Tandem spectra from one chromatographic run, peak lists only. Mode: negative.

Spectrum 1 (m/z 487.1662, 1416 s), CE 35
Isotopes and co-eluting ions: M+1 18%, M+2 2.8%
n|mass|I %
1|144.0181|7
2|145.0106|40
3|146.0186|12
4|298.2683|11
5|305.2308|12
6|305.9369|8
7|341.2198|74
8|342.2599|45
9|343.3323|13
10|351.3633|4
11|356.1056|8
12|368.1535|12
13|371.1432|4
14|383.3250|29
15|440.4775|17
16|441.4087|9
17|442.2400|6
18|443.7802|21
19|451.2193|82
20|468.5222|8
21|469.2985|100

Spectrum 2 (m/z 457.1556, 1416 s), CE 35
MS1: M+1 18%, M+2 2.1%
n|mass|I %
1|265.3302|8
2|300.2186|16
3|322.0685|5
4|330.1698|6
5|341.1913|12
6|348.2504|4
7|360.0787|4
8|369.1853|100
9|370.2529|6
10|383.4315|15
11|394.9261|13
12|404.3784|5
13|413.2424|99
14|415.2597|8
15|429.2510|3
16|440.2378|25
17|441.2563|15

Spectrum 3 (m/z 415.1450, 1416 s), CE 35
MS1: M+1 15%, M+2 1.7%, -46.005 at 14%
n|mass|I %
1|370.0969|100
2|372.0238|3

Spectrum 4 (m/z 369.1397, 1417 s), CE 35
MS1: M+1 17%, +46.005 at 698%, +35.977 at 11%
n|mass|I %
1|112.8789|8
2|143.0105|6
3|158.9926|5
4|161.0246|33
5|207.0652|100

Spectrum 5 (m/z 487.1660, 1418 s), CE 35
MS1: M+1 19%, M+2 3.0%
n|mass|I %
1|145.1924|8
2|179.1935|5
3|200.0377|12
4|225.1589|10
5|273.9627|5
6|294.0037|4
7|308.3538|5
8|341.1356|54
9|383.3711|23
10|397.3587|25
11|421.2681|6
12|440.0532|41
13|441.1812|16
14|443.2714|16
15|444.4520|5
16|469.2304|100

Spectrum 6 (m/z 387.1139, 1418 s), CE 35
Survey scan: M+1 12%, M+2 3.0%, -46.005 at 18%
n|mass|I %
1|340.3033|11
2|341.2427|100

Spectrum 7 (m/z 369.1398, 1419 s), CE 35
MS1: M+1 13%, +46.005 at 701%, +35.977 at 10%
n|mass|I %
1|112.9649|4
2|158.9208|7
3|161.0089|31
4|207.1084|100

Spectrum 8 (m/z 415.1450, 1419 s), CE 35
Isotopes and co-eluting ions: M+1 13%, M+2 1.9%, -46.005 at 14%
n|mass|I %
1|369.2538|13
2|370.3124|100
3|372.1999|4

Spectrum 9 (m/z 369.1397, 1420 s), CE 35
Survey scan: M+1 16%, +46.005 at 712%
n|mass|I %
1|112.9737|8
2|142.9465|3
3|158.9559|4
4|161.0473|26
5|207.1017|100
6|323.1730|3

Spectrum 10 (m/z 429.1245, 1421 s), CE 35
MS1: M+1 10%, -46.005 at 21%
n|mass|I %
1|383.1725|100

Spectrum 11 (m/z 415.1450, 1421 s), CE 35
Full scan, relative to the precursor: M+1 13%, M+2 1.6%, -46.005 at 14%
n|mass|I %
1|370.2342|100

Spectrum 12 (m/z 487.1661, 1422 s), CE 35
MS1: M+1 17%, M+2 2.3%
n|mass|I %
1|202.0734|35
2|306.9295|27
3|342.1934|27
4|354.2465|48
5|388.0301|25
6|393.1715|27
7|402.2496|28
8|414.0833|16
9|441.6639|100
10|444.4832|27
11|457.3853|44
12|469.3902|42
13|470.3351|59

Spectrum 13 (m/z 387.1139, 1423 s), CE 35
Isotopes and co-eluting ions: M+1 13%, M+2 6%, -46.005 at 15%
n|mass|I %
1|341.0927|100

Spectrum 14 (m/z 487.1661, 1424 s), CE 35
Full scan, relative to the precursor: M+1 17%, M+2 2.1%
n|mass|I %
1|145.1718|6
2|215.2645|12
3|307.0617|11
4|308.3273|10
5|311.2023|12
6|342.0473|26
7|343.9249|21
8|356.1987|8
9|364.1861|8
10|383.1006|22
11|401.2063|43
12|410.8686|16
13|413.4209|12
14|426.3460|25
15|441.2336|13
16|441.9763|9
17|443.4318|12
18|455.9244|11
19|469.1999|100
20|469.9382|33
21|470.5550|6
22|471.2656|10

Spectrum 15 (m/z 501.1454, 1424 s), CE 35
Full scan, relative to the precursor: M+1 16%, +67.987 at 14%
n|mass|I %
1|275.1677|25
2|281.2108|11
3|340.3161|11
4|353.3925|11
5|367.8223|33
6|371.2422|15
7|381.2422|47
8|385.1846|18
9|397.3056|10
10|403.1839|9
11|414.7549|9
12|453.0656|9
13|459.2116|67
14|467.5622|18
15|474.7210|17
16|481.9651|6
17|483.3427|14
18|484.3531|100
19|485.4406|40

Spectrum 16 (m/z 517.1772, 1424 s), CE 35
n|mass|I %
1|175.0677|9
2|259.1754|29
3|300.0179|14
4|324.9609|26
5|331.2881|9
6|336.8806|22
7|341.1515|15
8|353.3760|22
9|394.2205|13
10|398.8967|9
11|401.1392|18
12|427.1408|29
13|446.0342|10
14|471.2109|100
15|473.1735|12
16|497.0713|19
17|499.3191|26

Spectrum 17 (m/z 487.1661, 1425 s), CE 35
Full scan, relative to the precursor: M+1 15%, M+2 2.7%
n|mass|I %
1|272.1360|7
2|283.9708|18
3|295.1106|10
4|301.1691|23
5|308.3461|49
6|341.1817|41
7|345.9040|11
8|385.3582|17
9|386.4197|10
10|393.2851|51
11|398.4400|36
12|402.0133|12
13|421.0588|75
14|444.3108|39
15|452.1542|36
16|469.4055|28
17|470.1986|100
18|471.2904|16

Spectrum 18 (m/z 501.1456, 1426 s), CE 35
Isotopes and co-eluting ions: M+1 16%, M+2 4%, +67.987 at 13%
n|mass|I %
1|193.2093|15
2|305.1984|8
3|306.3261|34
4|322.0829|44
5|367.2675|18
6|384.7586|7
7|385.4263|33
8|386.2402|39
9|399.1085|15
10|401.1098|13
11|408.8734|20
12|417.8695|13
13|419.2801|25
14|457.1469|76
15|457.7501|47
16|459.4727|35
17|468.3457|41
18|473.2791|8
19|485.2911|100

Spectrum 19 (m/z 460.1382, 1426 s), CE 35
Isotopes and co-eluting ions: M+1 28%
n|mass|I %
1|194.0655|12
2|281.1023|22
3|304.1491|8
4|307.8928|14
5|312.0089|7
6|316.1259|14
7|320.3245|13
8|326.0831|16
9|342.1461|100
10|343.8783|12
11|360.1186|84
12|376.0363|31
13|379.0508|8
14|383.2379|35
15|388.1261|15
16|397.4853|14
17|398.9972|13
18|406.4532|14
19|413.8601|31
20|416.1347|14
21|430.7245|9
22|442.2015|28

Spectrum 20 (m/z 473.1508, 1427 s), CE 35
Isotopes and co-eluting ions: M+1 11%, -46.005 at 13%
n|mass|I %
1|198.9506|12
2|307.9023|14
3|315.2747|12
4|336.8949|12
5|341.3487|49
6|343.1118|51
7|350.3330|12
8|355.0555|40
9|369.3835|41
10|373.2892|10
11|383.2979|64
12|389.0904|20
13|409.2312|27
14|410.9000|36
15|412.1912|24
16|426.3328|31
17|427.2291|42
18|428.9922|100
19|437.1378|13
20|455.1826|64

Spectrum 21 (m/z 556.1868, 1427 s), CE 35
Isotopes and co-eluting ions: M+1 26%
n|mass|I %
1|202.0940|9
2|229.9842|14
3|308.1017|15
4|323.3913|18
5|336.3551|20
6|412.2439|28
7|424.2506|34
8|426.2158|29
9|438.1933|49
10|440.3204|49
11|441.2856|19
12|455.9195|9
13|465.1406|42
14|466.3737|31
15|468.1970|32
16|512.1093|100
17|538.3524|31

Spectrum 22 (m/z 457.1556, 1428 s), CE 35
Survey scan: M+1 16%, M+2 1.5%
n|mass|I %
1|132.8810|13
2|161.2028|9
3|200.1234|8
4|225.0736|12
5|238.1141|7
6|277.0869|8
7|286.0918|15
8|290.2211|34
9|326.1732|26
10|341.2164|61
11|356.0647|11
12|364.1399|12
13|367.0715|36
14|369.1739|100
15|372.9669|5
16|384.9696|6
17|397.4438|34
18|411.1508|15
19|413.0243|12
20|439.2263|82

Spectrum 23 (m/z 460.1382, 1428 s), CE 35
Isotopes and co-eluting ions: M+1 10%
n|mass|I %
1|179.0628|10
2|207.1213|100
3|257.1728|7
4|278.8598|30
5|299.0233|31
6|306.0903|7
7|312.0804|16
8|316.1752|15
9|329.0942|16
10|341.3643|12
11|342.0610|50
12|351.9988|12
13|360.0190|34
14|366.3695|37
15|370.1385|30
16|372.1479|13
17|397.3099|17
18|413.4647|24
19|415.3782|30
20|416.0882|69
21|430.0359|22
22|442.1170|63

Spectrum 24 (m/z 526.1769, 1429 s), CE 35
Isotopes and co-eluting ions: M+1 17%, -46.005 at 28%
n|mass|I %
1|345.2050|32
2|363.1965|28
3|365.2210|34
4|374.1417|31
5|392.3995|11
6|393.7142|10
7|395.4166|12
8|397.2415|33
9|408.1240|18
10|410.0193|10
11|411.2776|39
12|414.1131|21
13|424.3799|28
14|436.2133|19
15|438.0916|11
16|455.4089|37
17|464.2126|17
18|482.3913|100
19|508.3400|28
20|509.2218|37

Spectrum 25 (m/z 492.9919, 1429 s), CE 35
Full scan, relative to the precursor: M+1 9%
n|mass|I %
1|325.0491|3
2|411.1544|100

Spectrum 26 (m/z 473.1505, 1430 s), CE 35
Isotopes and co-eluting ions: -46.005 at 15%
n|mass|I %
1|195.1705|19
2|207.2214|15
3|248.0041|22
4|254.8892|10
5|323.0806|11
6|327.2770|35
7|339.4120|40
8|342.2562|49
9|343.2676|36
10|357.2156|55
11|368.8912|10
12|383.2434|25
13|385.3590|14
14|389.3154|47
15|408.9724|14
16|427.3181|100
17|428.9691|83
18|429.8131|16
19|437.1369|18
20|446.9061|8
21|454.6757|15
22|455.3845|28

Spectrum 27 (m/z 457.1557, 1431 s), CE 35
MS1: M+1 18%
n|mass|I %
1|195.0570|17
2|241.2161|6
3|296.1559|7
4|301.0649|17
5|308.3676|8
6|313.1731|16
7|323.0792|36
8|326.7933|18
9|339.1973|26
10|341.1407|18
11|357.9794|11
12|369.1985|6
13|397.2039|15
14|402.1685|14
15|414.1552|12
16|415.2842|16
17|439.1848|100
18|439.7925|38

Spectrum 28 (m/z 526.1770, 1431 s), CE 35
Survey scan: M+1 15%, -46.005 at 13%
n|mass|I %
1|243.8534|14
2|348.2708|9
3|382.0126|7
4|383.1472|26
5|393.0628|24
6|394.2907|76
7|407.9203|91
8|425.2230|11
9|426.0220|8
10|429.3226|7
11|436.0162|10
12|437.7751|16
13|445.3441|36
14|453.5013|95
15|456.2170|100
16|464.0345|23
17|478.3204|34
18|482.1771|78
19|483.2752|43
20|508.1588|26

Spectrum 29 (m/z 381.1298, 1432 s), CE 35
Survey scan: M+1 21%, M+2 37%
n|mass|I %
1|201.0887|14
2|243.0425|8
3|261.0767|100
4|273.1638|7
5|291.0816|5
6|337.2863|5
7|363.2179|31

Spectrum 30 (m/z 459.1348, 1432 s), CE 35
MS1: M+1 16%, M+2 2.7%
n|mass|I %
1|148.8705|17
2|169.0718|8
3|248.9314|7
4|264.0518|42
5|273.1305|8
6|277.9323|12
7|281.1498|35
8|298.2864|10
9|317.1625|4
10|329.3961|29
11|340.1155|22
12|342.0925|100
13|359.9352|77
14|370.2748|14
15|389.1917|10
16|398.3523|36
17|414.0155|41
18|427.3858|7
19|435.9636|16
20|441.8127|79
21|442.5424|13

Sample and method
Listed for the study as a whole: Petroselinum crispum, blank sample
MS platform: LTQ-FT (Thermo Fisher Scientific)
This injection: organism: Petroselinum crispum; cultivar: Paramount; treatment: cultivation shelf grown, 34S labeled; tissue: root
Title: LC-MS analysis of parsley
Repository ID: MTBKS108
